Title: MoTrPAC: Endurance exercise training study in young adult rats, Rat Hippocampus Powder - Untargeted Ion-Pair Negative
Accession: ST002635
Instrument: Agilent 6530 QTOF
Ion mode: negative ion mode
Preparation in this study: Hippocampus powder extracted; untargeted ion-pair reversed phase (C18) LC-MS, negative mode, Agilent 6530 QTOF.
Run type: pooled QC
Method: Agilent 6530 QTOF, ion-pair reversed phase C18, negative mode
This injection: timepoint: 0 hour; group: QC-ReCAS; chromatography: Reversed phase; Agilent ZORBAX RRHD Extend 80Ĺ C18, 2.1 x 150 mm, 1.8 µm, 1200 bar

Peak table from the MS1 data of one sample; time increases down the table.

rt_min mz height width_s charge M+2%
4.38 504.936 1.0e3 38 - -
4.39 965.999 3.3e3 6 - -
4.39 1155.977 2.8e3 6 - -
4.39 266.946 2.6e3 8 - -
4.39 1062.018 1.8e3 5 - -
4.39 1157.976 1.3e3 6 - -
4.39 1023.975 1.0e3 6 - -
4.41 167.021 2.1e3 8 - -
4.41 429.951 1.0e3 11 - -
4.41 1035.934 9.5e2 7 - -
4.44 165.005 3.2e3 10 - -
4.44 183.016 3.0e3 9 - -
4.46 197.032 1.7e3 10 - -
4.49 347.947 1.3e3 15 - -
4.51 556.970 1.2e3 20 - -
4.51 605.909 1.0e3 30 - -
4.53 234.976 1.6e3 18 - -
4.53 922.850 8.3e2 8 - -
4.54 447.922 1.2e3 13 - -
4.54 598.958 1.1e3 21 - -
4.54 607.901 1.0e3 12 - -
4.54 668.934 8.4e2 18 - -
4.56 511.952 1.4e3 14 - -
4.56 744.924 8.8e2 12 - -
4.56 612.914 8.7e2 9 - -
4.58 429.948 1.8e3 7 - -
4.58 656.955 1.0e3 6 - -
4.58 631.957 9.4e2 28 - -
4.59 217.004 1.9e3 17 - -
4.59 99.926 1.5e3 13 - -
4.59 529.924 1.4e3 71 1 89
4.59 392.965 1.1e3 17 - -
4.59 299.007 1.0e3 16 - -
4.59 687.908 8.7e2 12 - -
4.59 808.844 8.3e2 10 - -
4.61 291.989 1.9e3 13 - -
4.61 141.017 1.6e3 15 - -
4.61 365.919 1.2e3 9 - -
4.61 576.942 9.8e2 17 - -
4.61 693.925 9.7e2 11 - -
4.61 593.949 9.7e2 15 - -
4.61 374.992 8.8e2 12 - -
4.61 587.935 8.3e2 24 - -
4.63 574.948 1.0e3 40 - -
4.66 159.940 1.7e3 21 - -
4.66 538.995 8.6e2 20 - -
4.69 124.008 2.5e3 13 - -
4.69 337.025 1.3e3 9 - -
4.69 714.957 9.1e2 13 - -
4.69 435.965 8.9e2 26 - -
4.71 419.028 1.1e3 9 - -
4.71 427.119 1.1e3 4 - -
4.71 504.039 8.5e2 12 - -
4.72 474.968 1.0e3 56 - -
4.72 622.003 8.9e2 6 - -
4.74 118.925 2.4e3 11 - -
4.74 404.064 1.5e3 9 - -
4.76 710.963 8.4e2 10 - -
4.77 117.929 1.6e3 12 - -
4.94 487.100 3.2e3 13 - -
4.96 569.103 9.9e2 12 - -
4.96 657.949 8.9e2 12 - -
4.96 598.954 8.5e2 13 - -
4.96 658.951 8.5e2 6 - -
4.97 611.927 9.7e2 25 - -
4.99 605.037 1.8e3 11 - -
4.99 488.103 9.6e2 6 - -
4.99 491.967 8.4e2 10 - -
5.02 428.027 1.4e3 12 - -
5.02 548.125 1.1e3 12 - -
5.04 605.909 1.6e3 12 - -
5.06 216.854 1.1e3 7 - -
5.07 435.965 9.7e2 7 - -
5.19 365.918 9.6e2 30 - -
5.19 545.025 9.0e2 6 - -
5.21 531.921 9.4e2 5 - -
5.21 392.965 8.7e2 15 - -
5.22 729.899 9.8e2 9 - -
5.22 598.957 9.3e2 29 - -
5.24 491.964 9.1e2 34 - -
5.24 527.923 8.5e2 7 - -
5.24 492.944 8.4e2 7 - -
5.29 134.895 9.8e2 17 - -
5.31 445.053 2.7e3 8 1 -
5.32 516.956 9.2e2 32 - -
5.32 447.923 8.9e2 30 - -
5.36 99.926 1.4e3 31 - -
5.46 704.909 8.7e2 33 - -
5.49 576.938 8.4e2 9 - -
5.52 586.933 9.8e2 32 - -
5.54 1052.948 1.1e3 6 - -
5.54 216.854 9.2e2 30 - -
5.56 547.085 2.1e3 4 - -
5.56 593.952 8.5e2 8 - -
5.57 273.038 2.4e3 7 - -
5.59 59.015 9.2e2 7 - -
5.61 199.851 1.1e3 10 - -
5.61 362.292 9.2e2 6 - -
5.62 433.176 1.5e3 4 - -
5.62 251.973 1.2e3 17 - -
5.62 390.963 9.6e2 5 - -
5.62 504.933 9.1e2 33 - -
5.64 132.924 1.3e3 7 - -
5.66 648.198 3.0e3 6 1 -
5.66 485.034 1.9e3 5 - -
5.67 201.957 1.4e3 13 - -
5.67 159.941 1.1e3 28 - -
5.69 982.020 1.0e3 36 - -
5.69 161.943 8.4e2 25 - -
5.71 555.989 1.2e3 5 - -
5.71 554.982 1.2e3 7 - -
5.72 439.044 2.2e3 6 - -
5.72 440.106 1.6e3 4 - -
5.72 134.048 9.9e2 6 - -
5.74 382.030 1.6e3 6 - -
5.74 481.949 9.5e2 6 - -
5.74 464.034 8.3e2 6 - -
5.79 102.976 2.2e3 21 - -
5.87 87.010 9.3e2 6 - -
5.87 147.030 8.4e2 7 - -
5.89 191.020 3.5e3 5 - -
5.89 59.015 2.8e3 4 - -
5.89 310.203 2.7e3 5 - -
5.89 130.944 2.4e3 10 - -
5.89 234.976 1.9e3 5 - -
5.89 209.030 1.9e3 7 - -
5.91 245.043 1.2e3 4 - -
5.94 632.204 2.1e3 6 1 -
5.94 966.003 1.0e3 6 - -
5.94 448.113 8.5e2 6 - -
5.96 730.181 2.2e3 4 - -
5.96 447.959 1.6e3 4 - -
5.96 1023.977 9.6e2 8 - -
5.96 178.884 8.6e2 5 - -
5.97 582.069 2.8e3 4 - -
5.97 639.764 2.7e3 4 - -
5.97 759.723 1.5e3 4 - -
5.97 680.043 1.1e3 5 - -
5.99 298.023 3.3e3 4 - -
5.99 800.003 2.1e3 5 - -
5.99 624.801 1.9e3 4 - -
5.99 630.818 1.8e3 6 - -
5.99 526.823 1.6e3 7 - -
5.99 842.735 1.6e3 5 - -
5.99 434.865 1.3e3 7 - -
5.99 428.847 1.0e3 7 - -
5.99 702.027 8.9e2 5 - -
5.99 728.792 8.5e2 4 - -
6.01 744.759 2.7e3 6 - -
6.01 314.906 1.4e3 6 - -
6.01 346.296 1.3e3 4 - -
6.01 962.693 1.2e3 5 - -
6.01 412.883 1.2e3 5 - -
6.01 646.784 1.1e3 6 - -
6.01 882.690 9.6e2 4 - -
6.02 532.842 2.6e3 6 - -
6.02 652.801 2.3e3 5 - -
6.02 864.717 1.9e3 6 - -
6.02 750.776 1.8e3 5 - -
6.02 870.737 1.1e3 4 - -
6.02 766.741 1.1e3 5 - -
6.02 848.752 9.6e2 4 - -
6.04 957.969 3.5e3 21 - -
6.04 135.895 2.9e3 14 - -
6.04 554.825 1.1e3 4 - -
6.04 886.704 1.0e3 4 - -
6.06 458.008 1.8e3 6 - -
6.06 153.869 1.4e3 18 - -
6.06 457.012 9.0e2 8 - -
6.07 456.011 1.7e3 13 - -
6.07 401.946 9.6e2 7 - -
6.09 399.948 1.5e3 11 - -
6.09 611.145 1.3e3 17 - -
6.11 99.926 1.1e3 8 - -
6.12 958.971 1.1e3 10 - -
6.12 436.944 1.1e3 12 - -
6.16 472.005 8.4e2 11 - -
6.17 132.901 1.9e3 17 - -
6.19 92.928 1.5e3 6 - -
6.19 70.946 8.9e2 10 - -
6.21 956.975 2.3e3 21 - -
6.25 155.865 8.6e2 19 - -
6.39 370.223 8.4e2 9 - -
6.40 537.079 1.1e3 8 - -
6.44 406.318 1.8e3 9 - -
6.45 531.062 3.5e3 6 1 -
6.45 425.066 2.4e3 9 - -
6.45 459.004 1.9e3 5 - -
6.45 307.034 1.7e3 7 - -
6.45 643.075 1.2e3 9 - -
6.45 422.057 1.2e3 10 - -
6.47 389.038 2.1e3 7 - -
6.47 501.051 1.9e3 5 - -
6.47 613.065 1.4e3 7 - -
6.47 553.043 1.3e3 6 - -
6.47 471.041 1.3e3 9 - -
6.47 549.031 1.3e3 8 - -
6.47 422.061 1.1e3 8 - -
6.47 589.014 1.0e3 5 - -
6.47 346.989 1.0e3 10 - -
6.47 458.060 9.5e2 4 - -
6.47 513.026 9.4e2 6 - -
6.49 201.038 2.4e3 7 - -
6.49 359.027 1.4e3 8 - -
6.49 523.034 1.3e3 6 - -
6.49 428.988 9.8e2 7 - -
6.49 641.005 9.4e2 4 - -
6.49 595.034 9.0e2 5 - -
6.49 507.071 8.4e2 4 - -
6.50 441.031 1.4e3 5 - -
6.50 411.020 1.3e3 6 - -
6.50 287.051 1.1e3 6 - -
6.50 526.958 1.1e3 6 - -
6.50 368.971 9.5e2 8 - -
6.52 535.011 1.7e3 8 - -
6.52 453.009 1.7e3 10 - -
6.52 532.974 9.3e2 8 - -
6.54 450.974 1.4e3 15 - -
6.54 528.990 1.3e3 10 - -
6.54 482.980 1.0e3 13 - -
6.54 493.022 1.0e3 9 - -
6.55 556.972 1.0e3 12 - -
6.55 299.006 9.8e2 10 - -
6.55 610.999 9.6e2 4 - -
6.57 440.967 1.1e3 10 - -
6.57 444.958 9.0e2 7 - -
6.57 522.964 8.7e2 9 - -
6.59 100.934 1.1e3 14 - -
6.59 662.999 9.3e2 7 - -
6.59 555.089 8.6e2 10 - -
6.60 117.929 2.2e3 5 - -
6.60 94.926 1.3e3 11 - -
6.60 527.068 1.0e3 8 - -
6.60 545.038 9.8e2 8 - -
6.60 547.052 9.6e2 8 - -
6.60 598.952 9.3e2 9 - -
6.62 567.069 1.4e3 6 - -
6.62 516.954 1.3e3 15 - -
6.62 643.049 1.2e3 9 - -
6.62 265.042 1.1e3 8 - -
6.62 505.140 1.1e3 5 - -
6.62 649.067 1.0e3 7 - -
6.64 443.075 3.0e3 8 1 -
6.64 525.080 2.0e3 8 - -
6.64 361.073 1.8e3 8 - -
6.64 92.929 1.7e3 8 - -
6.64 205.077 1.6e3 5 - -
6.64 587.141 1.2e3 6 - -
6.64 483.023 1.1e3 14 - -
6.64 96.970 1.1e3 20 - -
6.64 461.045 1.0e3 8 - -
6.64 1062.021 9.0e2 12 - -
6.64 485.023 8.9e2 6 - -
6.64 485.067 8.8e2 5 - -
6.65 449.092 1.8e3 6 - -
6.65 146.983 1.8e3 7 - -
6.65 531.094 1.3e3 6 - -
6.65 607.079 1.1e3 8 - -
6.65 511.015 9.3e2 13 - -
6.65 669.005 9.1e2 18 - -
6.65 680.959 8.7e2 11 - -
6.67 131.945 9.5e2 13 - -
6.69 476.141 9.6e2 16 - -
6.70 1052.955 1.0e3 24 - -
6.72 438.997 1.8e3 14 - -
6.74 440.986 9.9e2 10 - -
6.75 514.983 3.3e3 8 - -
6.75 270.932 2.4e3 5 - -
6.75 494.045 2.3e3 8 - -
6.75 484.961 2.1e3 6 - -
6.75 350.978 2.1e3 9 - -
6.75 656.973 1.4e3 13 - -
6.75 550.954 1.1e3 8 - -
6.75 408.966 1.0e3 7 - -
6.77 300.047 2.9e3 9 - -
6.77 559.004 2.8e3 8 - -
6.77 365.004 2.4e3 9 - -
6.77 537.015 2.3e3 7 - -
6.77 472.063 1.9e3 10 - -
6.77 596.986 1.9e3 8 - -
6.77 688.039 9.8e2 8 - -
6.77 666.054 9.3e2 7 - -
6.79 432.980 1.9e3 9 - -
6.79 477.010 1.6e3 5 - -
6.79 343.029 1.5e3 4 - -
6.79 386.984 1.5e3 6 - -
6.79 483.026 1.3e3 8 - -
6.79 379.041 1.0e3 11 - -
6.79 592.940 1.0e3 10 - -
6.79 648.965 9.9e2 14 - -
6.79 434.954 8.8e2 7 - -
6.80 483.018 1.5e3 9 - -
6.80 491.026 1.1e3 6 - -
6.80 631.028 1.1e3 9 - -
6.80 401.020 1.1e3 10 - -
6.80 621.002 9.4e2 7 - -
6.80 508.967 9.1e2 10 - -
6.80 706.948 9.0e2 12 - -
6.80 542.968 8.5e2 9 - -
6.80 647.025 8.4e2 6 - -
6.80 632.950 8.3e2 10 - -
6.82 395.005 1.6e3 7 - -
6.82 520.998 1.6e3 18 - -
6.82 103.041 1.6e3 7 - -
6.82 549.024 1.3e3 7 - -
6.82 625.009 1.1e3 6 - -
6.82 562.983 1.1e3 12 - -
6.82 565.022 8.8e2 5 - -
6.82 387.059 8.7e2 8 - -
6.84 546.995 1.0e3 7 - -
6.84 382.988 1.0e3 13 - -
6.85 467.024 1.7e3 8 - -
6.85 425.036 1.3e3 7 - -
6.85 464.989 1.2e3 13 - -
6.87 999.922 3.2e3 6 1 68
6.87 500.072 2.3e3 5 - -
6.87 478.090 1.7e3 7 - -
6.87 522.055 1.3e3 9 - -
6.89 306.076 3.2e3 6 - -
6.89 132.924 2.9e3 15 - -
6.89 635.141 2.8e3 5 1 -
6.89 115.921 1.7e3 7 - -
6.89 404.044 1.6e3 5 - -
6.89 629.114 1.5e3 5 - -
6.89 328.059 1.4e3 9 - -
6.89 350.040 1.2e3 7 - -
6.89 189.040 8.3e2 7 - -
6.90 607.134 2.6e3 6 - -
6.90 182.826 2.2e3 5 - -
6.90 300.049 1.9e3 6 - -
6.90 651.101 1.4e3 6 - -
6.90 410.061 1.4e3 7 - -
6.90 426.032 1.4e3 8 - -
6.90 432.042 1.1e3 8 - -
6.90 657.125 1.1e3 6 - -
6.92 163.897 2.1e3 6 - -
6.92 166.018 1.9e3 10 - -
6.92 165.895 1.9e3 8 - -
6.92 508.031 1.6e3 9 - -
6.94 562.024 1.0e3 17 - -
6.95 726.023 1.0e3 4 - -
6.97 382.051 1.3e3 19 - -
6.99 686.968 1.2e3 6 - -
6.99 680.956 1.1e3 10 - -
6.99 416.981 8.4e2 14 - -
7.00 698.936 8.7e2 19 - -
7.02 540.970 1.8e3 33 - -
7.02 374.993 9.9e2 32 - -
7.02 590.975 8.4e2 5 - -
7.04 580.987 2.7e3 35 1 -
7.04 576.937 1.5e3 11 - -
7.04 524.968 1.4e3 16 - -
7.04 518.954 1.3e3 9 - -
7.05 538.994 1.3e3 16 - -
7.05 117.929 1.2e3 39 - -
7.05 574.967 8.6e2 25 - -
7.07 572.987 1.0e3 11 - -
7.09 536.917 9.9e2 10 - -
7.10 618.914 1.0e3 9 - -
7.10 746.966 9.8e2 12 - -
7.10 588.009 9.6e2 13 - -
7.10 828.965 9.4e2 11 - -
7.10 534.913 8.6e2 19 - -
7.12 598.957 2.5e3 38 1 -
7.12 234.976 2.0e3 16 - -
7.12 680.962 1.7e3 10 - -
7.12 616.928 1.2e3 5 - -
7.12 638.964 1.0e3 9 - -
7.12 722.945 9.9e2 14 - -
7.12 675.020 8.8e2 6 - -
7.14 516.955 2.9e3 15 - -
7.14 628.991 2.3e3 33 1 -
7.14 604.974 2.1e3 15 1 -
7.14 416.981 1.4e3 12 - -
7.14 474.969 1.3e3 23 - -
7.14 582.958 1.2e3 18 - -
7.14 484.974 1.1e3 11 - -
7.14 728.961 1.1e3 8 - -
7.14 558.959 9.4e2 16 - -
7.15 434.953 1.1e3 21 - -
7.15 642.941 9.6e2 17 - -
7.17 966.004 2.3e3 10 - -
7.19 802.024 2.6e3 8 - -
7.19 119.947 2.0e3 10 - -
7.19 820.089 1.3e3 6 - -
7.19 612.071 1.3e3 4 - -
7.19 892.119 1.2e3 8 - -
7.19 178.018 1.2e3 7 - -
7.19 886.045 1.2e3 10 - -
7.19 176.988 9.9e2 15 - -
7.19 924.072 9.5e2 7 - -
7.19 816.031 9.5e2 6 - -
7.19 658.943 8.9e2 20 - -
7.19 655.995 8.8e2 6 - -
7.20 662.607 3.0e3 7 - -
7.20 576.030 2.5e3 6 - -
7.20 954.614 2.3e3 5 2 -
7.20 826.105 1.8e3 6 - -
7.20 766.084 1.5e3 7 1 -
7.20 884.045 1.5e3 7 - -
